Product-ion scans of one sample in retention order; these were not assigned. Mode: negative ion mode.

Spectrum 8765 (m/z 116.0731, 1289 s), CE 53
{"peaks": {"51.5175": 58, "67.1294": 58, "75.0545": 61, "96.1707": 74, "107.4577": 71, "116.0734": 100}}

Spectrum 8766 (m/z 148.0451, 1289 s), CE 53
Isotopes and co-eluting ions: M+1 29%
{"peaks": {"50.2539": 72, "53.1752": 77, "54.2020": 70, "61.9883": 82, "62.9853": 100, "86.1644": 83, "92.8467": 71, "111.2517": 82, "128.2390": 73, "129.1914": 89}}

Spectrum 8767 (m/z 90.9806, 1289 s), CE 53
{"peaks": {"60.2693": 95, "72.5604": 100}}

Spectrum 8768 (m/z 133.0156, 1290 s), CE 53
{"peaks": {"65.8969": 24, "68.9959": 100, "71.0140": 38, "115.0045": 28}}

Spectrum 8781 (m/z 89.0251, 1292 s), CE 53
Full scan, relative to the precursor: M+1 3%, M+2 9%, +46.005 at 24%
{"peaks": {"59.5703": 2, "71.0143": 3, "84.3580": 2, "89.0252": 100}}

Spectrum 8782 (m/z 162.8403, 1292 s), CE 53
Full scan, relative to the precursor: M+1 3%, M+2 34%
{"peaks": {"51.3945": 4, "57.6974": 4, "60.4765": 4, "61.9882": 21, "91.3361": 4, "91.3597": 4, "91.9913": 6, "97.6072": 4, "139.3800": 4, "162.8407": 100}}

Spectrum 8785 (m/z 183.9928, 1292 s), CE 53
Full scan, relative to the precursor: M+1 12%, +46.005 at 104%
{"peaks": {"57.9757": 19, "60.0873": 9, "68.9959": 100, "69.9993": 55, "79.9059": 11, "91.9930": 13, "112.9867": 13, "113.9899": 22, "124.0517": 13}}

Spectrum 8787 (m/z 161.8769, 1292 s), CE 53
{"peaks": {"81.9554": 27, "91.9918": 40, "108.0190": 27, "138.1213": 28, "143.8668": 100, "161.8771": 76}}

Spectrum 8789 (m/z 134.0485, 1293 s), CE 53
{"peaks": {"65.0145": 17, "94.9388": 20, "107.0377": 37, "134.0488": 100}}

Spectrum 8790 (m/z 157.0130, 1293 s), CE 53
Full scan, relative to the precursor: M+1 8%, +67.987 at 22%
{"peaks": {"56.7844": 31, "57.1716": 32, "80.5126": 34, "89.0254": 100, "91.9907": 56, "96.7846": 39, "116.7335": 38}}

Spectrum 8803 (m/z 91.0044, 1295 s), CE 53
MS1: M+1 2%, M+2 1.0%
{"peaks": {"58.4001": 94, "69.2160": 100}}

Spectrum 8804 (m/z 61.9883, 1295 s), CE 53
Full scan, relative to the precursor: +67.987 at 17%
{"peaks": {"61.9884": 100}}

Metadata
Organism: Mus musculus
MS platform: Thermo Q Exactive Orbitrap
Time: 4 h after injection
Material: duodenum intestinal content
Dose: 3 µg per mouse
Treatment: intracerebroventricular leptin
Sample: treatment group: Leptin; sample source: Intestinal content
Study: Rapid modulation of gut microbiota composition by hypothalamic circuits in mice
